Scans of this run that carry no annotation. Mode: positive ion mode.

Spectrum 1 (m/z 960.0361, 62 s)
509.588:775
631.497:897
733.645:836
769.485:938
770.236:877
818.169:938
826.352:877
836.577:796
839.325:897
841.246:918
841.852:836
845.632:999
876.764:775
906.407:918

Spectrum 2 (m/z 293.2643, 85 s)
100.078:132
102.092:123
115.098:125
134.119:134
139.111:123
142.123:296
160.132:999
161.132:186
203.178:177
213.943:116
224.973:116
273.215:173
274.219:200
291.188:198

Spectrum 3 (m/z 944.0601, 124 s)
107.962:894
208.937:999
466.008:929
681.078:824
722.841:649
827.148:824
864.189:701
880.747:771
941.015:912

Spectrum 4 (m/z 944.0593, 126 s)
392.462:999
609.013:507
611.811:767
790.365:709
820.836:608
854.039:593

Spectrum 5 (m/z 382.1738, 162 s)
139.043:812
175.089:853
186.090:999
199.859:773
237.013:666
238.966:693
240.084:693
249.059:799
279.022:720
280.114:693
298.099:666
300.088:666
305.264:746
352.110:812

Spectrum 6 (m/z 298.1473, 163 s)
54.963:89
107.067:80
111.039:78
160.060:76
163.010:76
184.070:97
212.118:77
219.099:272
220.037:83
257.244:166
280.114:999
281.117:197
296.110:245
296.195:80

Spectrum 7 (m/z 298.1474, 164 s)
128.071:58
161.148:60
219.097:137
225.075:126
226.081:62
237.044:59
252.084:66
253.976:60
257.248:73
263.204:61
278.051:59
280.115:999
281.118:168
296.111:360

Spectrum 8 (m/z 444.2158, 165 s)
121.053:611
165.057:544
171.091:533
185.061:589
227.065:644
240.087:633
250.178:533
264.145:544
270.089:999
354.092:555
398.151:577
425.138:577
428.196:566
441.109:811

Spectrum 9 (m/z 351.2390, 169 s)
99.084:572
120.085:592
130.956:582
148.117:582
186.086:602
201.040:563
201.127:534
211.091:534
243.109:582
293.069:534
293.120:563
332.151:999
349.092:999
349.197:757

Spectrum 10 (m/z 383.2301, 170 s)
215.153:333
234.123:351
266.101:625
285.073:319
311.140:373
311.178:279
314.143:279
321.094:405
331.183:351
337.162:540
365.191:396
381.184:999
381.227:598
381.304:301

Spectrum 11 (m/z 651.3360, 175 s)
132.035:105
185.124:112
212.749:114
235.139:127
238.204:123
320.148:326
321.150:140
322.199:120
351.210:146
354.130:999
355.133:372
356.137:120
489.248:114
648.305:123

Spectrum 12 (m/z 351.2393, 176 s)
105.070:190
138.057:197
147.117:190
173.093:170
208.096:237
262.085:180
285.119:223
293.178:182
303.125:280
321.141:184
332.149:821
333.150:178
349.133:166
349.195:999

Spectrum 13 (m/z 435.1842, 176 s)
137.107:381
202.046:540
204.044:566
248.148:359
270.106:351
271.110:370
284.122:933
286.119:644
371.099:999
373.104:440
389.112:544
391.111:411
432.255:411
433.224:481

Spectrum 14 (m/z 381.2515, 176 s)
96.893:561
105.068:581
141.120:571
143.070:571
145.100:979
151.101:561
205.081:581
225.111:662
236.159:591
267.067:999
296.132:571
331.193:683
332.195:642
363.212:765

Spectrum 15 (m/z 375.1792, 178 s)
132.085:193
139.092:210
152.081:176
185.105:193
193.026:200
201.093:176
212.102:183
259.149:186
262.103:193
275.199:305
344.129:230
355.183:227
373.198:999
373.275:254

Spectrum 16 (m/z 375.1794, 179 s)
132.092:317
133.061:335
133.103:317
148.054:370
163.124:446
175.108:323
189.082:358
229.078:317
285.202:323
298.088:576
325.202:335
344.127:417
345.125:311
373.192:999

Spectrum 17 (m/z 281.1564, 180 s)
95.084:449
135.043:492
159.116:637
164.114:441
210.109:463
219.211:644
223.094:999
234.051:420
248.217:441
252.863:405
266.254:608
279.117:514
279.156:905
279.182:492

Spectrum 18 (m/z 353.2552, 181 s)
119.082:93
160.131:94
199.145:69
215.160:80
233.111:68
247.203:77
255.144:77
289.179:110
291.188:140
298.131:74
333.123:72
336.167:74
351.211:999
351.257:99

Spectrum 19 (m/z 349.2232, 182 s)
109.107:578
151.108:464
155.106:517
156.109:455
177.079:482
179.071:517
195.131:753
197.044:455
248.067:500
258.003:640
331.188:640
333.126:455
347.184:999
347.250:745

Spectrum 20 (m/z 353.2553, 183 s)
157.078:62
171.114:72
197.201:86
199.078:64
218.169:61
222.215:60
259.164:79
274.191:84
291.056:61
298.124:70
302.720:61
334.201:72
351.137:66
351.212:999

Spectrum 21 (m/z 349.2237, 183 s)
133.103:355
151.108:335
157.066:382
160.144:362
175.115:376
213.149:396
216.102:396
217.089:342
220.123:382
242.206:362
305.253:349
326.157:342
347.177:999
347.216:456

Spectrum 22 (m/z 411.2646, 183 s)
110.106:604
123.022:999
199.111:616
221.119:628
223.128:825
285.182:581
320.190:604
321.177:616
347.159:616
365.156:628
365.193:767
366.178:685
368.120:581
409.223:697

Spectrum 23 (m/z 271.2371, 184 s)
105.073:533
117.071:669
129.073:542
144.088:449
157.100:999
159.117:449
165.066:466
171.114:745
189.131:457
196.096:457
196.199:500
213.126:525
215.148:567
230.215:466

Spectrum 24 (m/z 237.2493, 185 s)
97.080:528
109.102:539
137.095:584
147.116:539
159.113:584
161.021:673
163.123:707
167.153:864
167.190:673
198.084:763
202.082:629
204.058:572
229.087:539
235.171:999

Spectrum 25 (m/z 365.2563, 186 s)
125.059:367
135.118:257
182.043:389
205.089:261
214.161:293
221.111:600
222.124:999
223.122:284
300.136:577
302.135:330
315.087:266
319.148:454
347.116:275
363.219:357

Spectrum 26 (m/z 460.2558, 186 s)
166.065:823
167.075:485
183.095:999
192.086:541
193.135:865
223.215:704
225.107:534
248.142:520
253.176:514
280.240:534
312.210:753
381.186:788
457.230:485
458.304:478

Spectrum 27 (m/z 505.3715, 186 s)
135.077:485
151.001:628
186.089:495
283.179:752
298.198:533
318.071:504
325.141:523
352.207:523
477.287:533
503.112:561
503.246:999
503.301:923
503.375:523
503.741:495

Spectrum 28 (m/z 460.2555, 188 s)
149.112:536
170.007:455
183.101:463
209.127:504
209.209:520
225.104:495
253.167:609
269.073:455
296.153:487
352.179:536
381.189:999
382.191:471
458.232:609
458.711:463

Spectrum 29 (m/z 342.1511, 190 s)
95.058:471
107.088:427
123.078:515
149.024:383
164.096:414
195.108:383
206.785:389
240.231:547
275.198:999
278.125:710
280.133:396
307.231:521
317.181:477
340.188:421

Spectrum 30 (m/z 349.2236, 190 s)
136.976:210
198.211:197
201.127:275
204.056:284
248.120:210
260.926:267
273.185:197
282.148:206
288.917:206
292.272:230
295.181:222
301.185:206
331.178:349
347.185:999

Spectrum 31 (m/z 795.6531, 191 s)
131.088:280
203.110:261
238.142:280
309.131:265
347.209:261
366.225:265
382.200:275
397.147:265
413.107:999
414.110:318
415.106:328
437.232:256
695.548:309
751.602:362

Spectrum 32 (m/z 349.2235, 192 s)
130.087:177
168.017:184
173.130:184
237.120:174
241.151:174
248.126:205
249.159:170
261.141:194
281.140:187
289.994:170
290.221:194
295.223:222
347.181:999
347.248:365

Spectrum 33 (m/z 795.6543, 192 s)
199.153:540
241.153:561
333.058:591
350.204:724
355.141:530
389.227:734
399.128:530
403.179:571
406.108:591
407.231:775
413.108:999
443.101:836
624.241:571
751.602:683

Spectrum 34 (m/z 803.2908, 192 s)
151.113:24
204.827:26
282.068:24
311.062:24
362.132:25
395.245:24
411.273:31
413.108:999
414.110:224
415.106:342
416.107:102
417.106:38
491.247:28
658.218:24

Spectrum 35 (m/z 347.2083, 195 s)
151.074:279
189.083:475
189.106:295
211.997:268
218.199:317
219.135:300
223.159:279
235.172:311
244.143:268
257.070:268
280.186:284
315.192:377
345.159:388
345.239:999

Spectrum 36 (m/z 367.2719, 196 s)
121.099:101
147.116:93
177.161:102
187.146:89
221.113:81
289.172:139
301.147:83
330.177:94
331.182:144
333.203:89
347.146:81
347.221:191
365.192:145
365.226:999

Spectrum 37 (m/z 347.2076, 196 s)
137.055:599
155.070:541
186.140:541
223.132:576
227.121:728
233.126:869
235.169:776
265.115:576
268.163:576
306.168:564
315.048:599
331.185:834
345.239:999
345.271:576

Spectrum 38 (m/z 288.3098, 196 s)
109.104:538
120.101:931
140.105:768
143.082:480
171.114:605
184.096:624
196.160:500
206.102:567
228.097:547
229.158:557
243.195:576
247.130:528
273.216:817
286.120:999

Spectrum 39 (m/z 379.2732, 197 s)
107.087:117
137.071:100
152.053:99
165.059:131
200.032:103
281.096:173
315.191:109
317.146:97
326.128:90
339.128:90
341.143:122
373.116:999
374.115:319
377.228:820

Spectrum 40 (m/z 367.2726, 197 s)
99.077:189
149.065:183
152.966:209
167.067:170
195.133:274
215.021:176
221.119:173
263.210:180
285.134:173
331.189:216
334.206:196
365.129:173
365.164:199
365.226:999

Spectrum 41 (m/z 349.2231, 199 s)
113.098:80
146.065:133
189.084:148
223.109:153
229.129:114
245.079:94
261.080:104
265.092:81
299.204:90
302.142:86
318.142:88
347.181:999
347.258:120
347.342:106

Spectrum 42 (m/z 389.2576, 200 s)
115.032:662
157.026:614
178.066:698
197.134:674
200.141:662
207.103:626
230.146:662
336.163:614
344.090:674
345.117:662
355.189:614
361.125:722
363.128:650
387.181:999

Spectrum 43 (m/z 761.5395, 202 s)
293.140:166
379.244:312
403.117:216
403.243:230
407.170:251
409.267:239
411.180:198
445.080:294
445.115:186
512.232:186
667.472:207
683.470:181
697.485:999
698.486:425

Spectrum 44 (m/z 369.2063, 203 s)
98.893:77
121.070:73
137.097:76
166.070:73
193.125:84
194.130:71
211.059:73
253.132:78
275.192:70
315.193:94
333.203:999
334.207:137
335.206:93
367.243:471

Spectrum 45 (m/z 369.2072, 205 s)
105.072:119
201.132:67
208.164:57
229.105:63
237.197:54
267.216:66
275.195:65
285.178:61
289.181:67
329.177:60
333.202:999
334.203:210
335.201:89
367.284:83

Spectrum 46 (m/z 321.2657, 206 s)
107.084:260
119.084:397
133.098:164
149.094:170
163.112:135
199.130:127
215.173:135
217.137:198
233.187:132
245.079:181
257.187:192
275.200:999
276.204:225
303.230:268

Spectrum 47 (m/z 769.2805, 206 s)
162.086:323
214.024:207
341.139:211
363.120:243
364.127:272
379.240:999
380.250:330
409.257:265
413.227:236
415.128:229
429.082:850
431.083:440
711.265:229
767.310:254

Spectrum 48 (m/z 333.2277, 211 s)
152.949:53
161.095:47
177.029:48
195.100:49
232.103:55
235.084:57
235.135:81
243.882:54
251.123:112
285.125:61
312.880:54
313.126:53
315.194:181
331.187:999

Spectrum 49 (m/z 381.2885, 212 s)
136.074:146
162.092:132
163.114:197
169.118:144
191.079:132
195.055:132
300.160:138
311.185:138
321.032:138
373.155:160
375.137:270
378.242:149
379.195:220
379.243:999

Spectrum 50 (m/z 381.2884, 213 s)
109.071:157
128.048:116
141.054:139
185.043:142
185.137:116
199.022:137
205.098:124
210.110:116
275.199:195
303.160:116
315.207:119
345.210:119
363.170:147
379.245:999

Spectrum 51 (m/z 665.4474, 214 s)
121.068:60
139.113:59
257.108:120
287.135:62
293.220:69
333.201:142
335.174:87
351.207:75
355.184:999
356.185:163
357.211:136
358.209:68
397.214:60
494.734:65

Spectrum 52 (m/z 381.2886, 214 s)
113.043:192
131.099:204
169.121:200
181.128:248
193.076:208
211.149:188
259.081:192
281.160:248
292.150:216
297.095:188
323.135:188
353.188:504
366.218:204
379.246:999

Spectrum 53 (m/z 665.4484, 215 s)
153.082:62
226.067:66
257.112:90
333.205:157
335.157:75
355.184:999
356.190:340
357.154:87
357.204:144
358.203:83
359.213:94
496.129:77
554.323:69
624.769:64

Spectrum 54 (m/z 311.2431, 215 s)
107.089:168
133.098:165
147.115:267
151.113:159
159.117:196
163.110:144
193.122:168
223.132:148
235.173:168
239.174:225
257.186:258
275.199:999
276.202:234
293.210:344

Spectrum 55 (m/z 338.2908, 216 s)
149.092:496
173.130:404
197.979:503
217.143:460
265.103:453
265.215:899
268.116:758
273.181:517
276.121:425
276.200:446
282.754:432
290.116:411
291.196:638
336.216:999

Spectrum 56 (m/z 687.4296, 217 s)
139.050:86
235.139:83
325.200:107
333.201:288
334.152:88
355.178:165
375.211:155
376.218:95
377.233:92
378.240:86
379.189:108
379.246:132
381.259:999
382.261:187

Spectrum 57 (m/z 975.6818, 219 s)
148.144:25
257.110:34
333.204:70
334.205:42
349.173:53
355.184:999
356.188:218
357.190:39
367.180:42
660.382:39
661.388:48
665.399:368
666.400:176
667.405:42

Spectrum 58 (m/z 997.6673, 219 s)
164.063:91
179.108:85
314.254:103
355.181:999
379.204:91
480.095:85
509.197:84
564.272:87
613.345:84
684.375:96
685.383:107
687.379:600
688.377:244
689.407:119

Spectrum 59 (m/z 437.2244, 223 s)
190.082:414
239.169:377
244.106:377
249.102:400
253.095:370
323.114:459
329.165:400
349.171:777
355.179:999
357.207:392
367.177:851
374.140:370
434.323:466
435.272:548

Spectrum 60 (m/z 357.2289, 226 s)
119.090:187
133.098:155
134.994:166
161.130:152
197.131:214
235.099:160
275.198:166
280.923:155
286.188:211
297.230:152
313.182:147
355.185:999
355.246:230
355.328:526

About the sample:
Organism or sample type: Cyanobacteria
Instrument: maXis
Study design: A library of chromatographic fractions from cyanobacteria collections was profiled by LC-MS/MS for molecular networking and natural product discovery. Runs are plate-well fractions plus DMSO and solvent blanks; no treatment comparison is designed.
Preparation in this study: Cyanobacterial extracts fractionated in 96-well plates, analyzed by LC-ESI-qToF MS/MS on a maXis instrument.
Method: LC-ESI-qToF MS/MS, maXis
Title: Cyanobacteria
Repository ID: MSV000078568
